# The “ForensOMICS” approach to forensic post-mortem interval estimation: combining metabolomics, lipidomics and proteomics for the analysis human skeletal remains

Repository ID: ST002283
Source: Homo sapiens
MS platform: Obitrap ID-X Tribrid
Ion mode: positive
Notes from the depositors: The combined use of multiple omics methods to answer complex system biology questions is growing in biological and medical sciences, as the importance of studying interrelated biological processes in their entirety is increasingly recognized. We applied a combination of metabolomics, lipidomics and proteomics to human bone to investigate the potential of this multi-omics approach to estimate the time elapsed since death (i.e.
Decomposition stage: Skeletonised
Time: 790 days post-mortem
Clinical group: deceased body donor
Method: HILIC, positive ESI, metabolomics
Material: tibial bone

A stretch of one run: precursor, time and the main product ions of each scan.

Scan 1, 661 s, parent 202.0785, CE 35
mass=202.077;height=100
mass=135.015;height=4
mass=107.912;height=3
mass=82.000;height=3

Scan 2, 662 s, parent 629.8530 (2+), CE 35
mass=1063.282;height=26
mass=686.184;height=26
mass=666.358;height=26
mass=654.592;height=28
mass=629.849;height=66
mass=617.317;height=30
mass=540.103;height=22
mass=515.745;height=22
mass=284.838;height=23
mass=279.804;height=24
mass=279.487;height=21
mass=270.084;height=21
mass=268.780;height=22
mass=253.534;height=22
mass=224.965;height=20
mass=210.982;height=24
mass=197.952;height=19
mass=197.783;height=21
mass=185.512;height=20
mass=182.754;height=21
mass=181.681;height=18
mass=173.463;height=100
mass=169.133;height=28
mass=168.655;height=20
mass=141.736;height=16
mass=133.997;height=16
mass=126.108;height=19

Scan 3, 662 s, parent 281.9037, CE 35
mass=205.086;height=92
mass=145.995;height=87
mass=90.976;height=100
mass=87.044;height=95

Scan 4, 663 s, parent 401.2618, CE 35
mass=370.783;height=52
mass=290.317;height=44
mass=281.187;height=42
mass=178.974;height=44
mass=156.859;height=47
mass=133.085;height=78
mass=89.059;height=100

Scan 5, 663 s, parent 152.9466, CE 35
mass=147.384;height=51
mass=147.374;height=58
mass=147.366;height=77
mass=147.355;height=100
mass=147.347;height=47
mass=147.337;height=50
mass=139.524;height=49
mass=108.474;height=41
mass=101.351;height=39
mass=77.214;height=40
mass=68.367;height=43
mass=63.696;height=42
mass=61.720;height=42

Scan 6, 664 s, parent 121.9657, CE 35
mass=117.113;height=63
mass=80.049;height=100
mass=53.901;height=63

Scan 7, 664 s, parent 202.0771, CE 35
mass=202.077;height=100
mass=161.980;height=3
mass=159.188;height=3
mass=140.100;height=3
mass=54.013;height=3

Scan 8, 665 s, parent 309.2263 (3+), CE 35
mass=460.323;height=20
mass=458.390;height=23
mass=431.660;height=23
mass=381.751;height=24
mass=349.641;height=27
mass=347.008;height=23
mass=295.340;height=21
mass=252.594;height=19
mass=230.006;height=23
mass=214.391;height=20
mass=176.515;height=19
mass=173.458;height=100
mass=152.611;height=18
mass=147.339;height=16
mass=137.243;height=19
mass=124.949;height=16
mass=123.170;height=17
mass=107.205;height=14
mass=97.592;height=13
mass=97.180;height=12
mass=95.490;height=11
mass=94.187;height=12

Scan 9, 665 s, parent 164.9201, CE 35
mass=123.083;height=89
mass=112.133;height=89
mass=70.409;height=100

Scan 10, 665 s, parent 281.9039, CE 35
mass=193.843;height=95
mass=171.139;height=100
mass=95.909;height=96
mass=82.073;height=88

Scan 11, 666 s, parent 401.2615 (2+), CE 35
mass=428.857;height=30
mass=401.262;height=100
mass=392.662;height=32
mass=251.363;height=34
mass=240.923;height=32
mass=207.060;height=28
mass=188.708;height=33
mass=173.465;height=94
mass=173.456;height=97
mass=121.592;height=21
mass=107.189;height=18
mass=103.752;height=19
mass=102.924;height=18
mass=100.548;height=17
mass=89.633;height=14
mass=89.059;height=31

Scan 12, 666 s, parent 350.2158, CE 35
mass=350.215;height=100
mass=315.184;height=13
mass=273.219;height=13
mass=90.976;height=33

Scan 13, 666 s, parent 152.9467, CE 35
mass=147.379;height=62
mass=147.371;height=84
mass=147.362;height=100
mass=147.352;height=98
mass=147.343;height=75
mass=147.317;height=63
mass=108.044;height=82
mass=70.784;height=57
mass=70.338;height=58
mass=64.442;height=48
mass=59.786;height=50
mass=56.858;height=49
mass=53.019;height=49
mass=50.799;height=52
mass=50.312;height=51

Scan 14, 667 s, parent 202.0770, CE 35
mass=202.077;height=100
mass=88.206;height=3
mass=60.971;height=3
mass=53.237;height=3

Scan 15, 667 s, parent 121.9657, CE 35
mass=79.046;height=100
mass=68.064;height=94
mass=65.984;height=73
mass=53.041;height=74

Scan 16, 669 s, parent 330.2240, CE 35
mass=330.224;height=100
mass=186.927;height=35
mass=129.863;height=26
mass=114.102;height=65
mass=107.074;height=26
mass=98.984;height=48
mass=85.073;height=30
mass=72.081;height=37

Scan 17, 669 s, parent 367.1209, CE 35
mass=367.121;height=100
mass=213.952;height=4
mass=175.095;height=4
mass=141.169;height=5
mass=133.876;height=4

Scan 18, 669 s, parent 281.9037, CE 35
mass=161.191;height=89
mass=115.111;height=100
mass=69.023;height=92

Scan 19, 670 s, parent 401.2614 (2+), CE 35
mass=535.038;height=19
mass=534.568;height=19
mass=427.253;height=20
mass=401.261;height=100
mass=380.932;height=18
mass=280.108;height=16
mass=238.971;height=16
mass=226.709;height=18
mass=210.357;height=17
mass=173.461;height=46
mass=169.537;height=17
mass=155.369;height=15
mass=153.616;height=14
mass=148.856;height=17
mass=145.400;height=14
mass=142.534;height=15
mass=134.957;height=13
mass=133.086;height=18
mass=130.477;height=13
mass=123.893;height=16
mass=116.483;height=14
mass=106.608;height=12
mass=103.068;height=12
mass=102.816;height=11
mass=97.507;height=11
mass=95.681;height=9
mass=89.866;height=10
mass=89.059;height=31

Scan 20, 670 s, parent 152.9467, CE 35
mass=140.239;height=89
mass=135.388;height=76
mass=112.346;height=83
mass=108.044;height=100
mass=107.408;height=77
mass=95.611;height=84
mass=88.282;height=74
mass=78.005;height=74
mass=76.267;height=96
mass=72.562;height=82
mass=50.171;height=86

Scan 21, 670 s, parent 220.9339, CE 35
mass=153.095;height=24
mass=116.062;height=19
mass=94.117;height=18
mass=90.976;height=100
mass=58.065;height=26

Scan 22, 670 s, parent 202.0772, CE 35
mass=202.077;height=100
mass=200.192;height=3
mass=184.081;height=4
mass=167.134;height=3
mass=68.096;height=3
mass=56.080;height=3

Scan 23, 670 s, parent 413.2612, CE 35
mass=413.261;height=100
mass=233.195;height=13
mass=77.068;height=14
mass=70.065;height=39
mass=68.893;height=12

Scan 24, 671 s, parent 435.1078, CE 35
mass=367.121;height=100
mass=333.884;height=19
mass=237.200;height=18
mass=159.859;height=14
mass=153.086;height=14
mass=146.049;height=14
mass=120.062;height=16
mass=113.129;height=12
mass=100.086;height=16

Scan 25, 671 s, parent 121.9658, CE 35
mass=98.000;height=70
mass=94.065;height=100
mass=75.947;height=72
mass=66.054;height=76
mass=52.055;height=78

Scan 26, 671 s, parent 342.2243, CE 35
mass=342.224;height=100
mass=306.277;height=24
mass=217.108;height=22
mass=187.815;height=20
mass=174.168;height=22
mass=136.033;height=21
mass=127.086;height=39
mass=122.084;height=21
mass=97.109;height=20
mass=70.065;height=63

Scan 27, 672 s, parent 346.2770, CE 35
mass=304.229;height=100
mass=277.072;height=22
mass=249.859;height=23
mass=220.963;height=21
mass=220.223;height=24
mass=117.072;height=44
mass=93.036;height=92
mass=75.026;height=80
mass=71.070;height=25

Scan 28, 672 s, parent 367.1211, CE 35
mass=367.121;height=100
mass=364.987;height=8
mass=187.823;height=8
mass=173.463;height=58
mass=164.726;height=8
mass=141.763;height=8
mass=91.706;height=8
mass=88.263;height=9
mass=85.723;height=9
mass=77.700;height=9

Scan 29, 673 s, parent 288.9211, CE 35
mass=220.934;height=27
mass=171.137;height=26
mass=90.976;height=100
mass=57.070;height=36

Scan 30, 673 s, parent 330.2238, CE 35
mass=330.224;height=100
mass=212.125;height=17
mass=193.150;height=19
mass=191.077;height=16
mass=151.928;height=18
mass=129.970;height=15
mass=129.102;height=39
mass=115.086;height=26
mass=98.984;height=33
mass=76.086;height=17
mass=72.080;height=17
mass=70.065;height=31
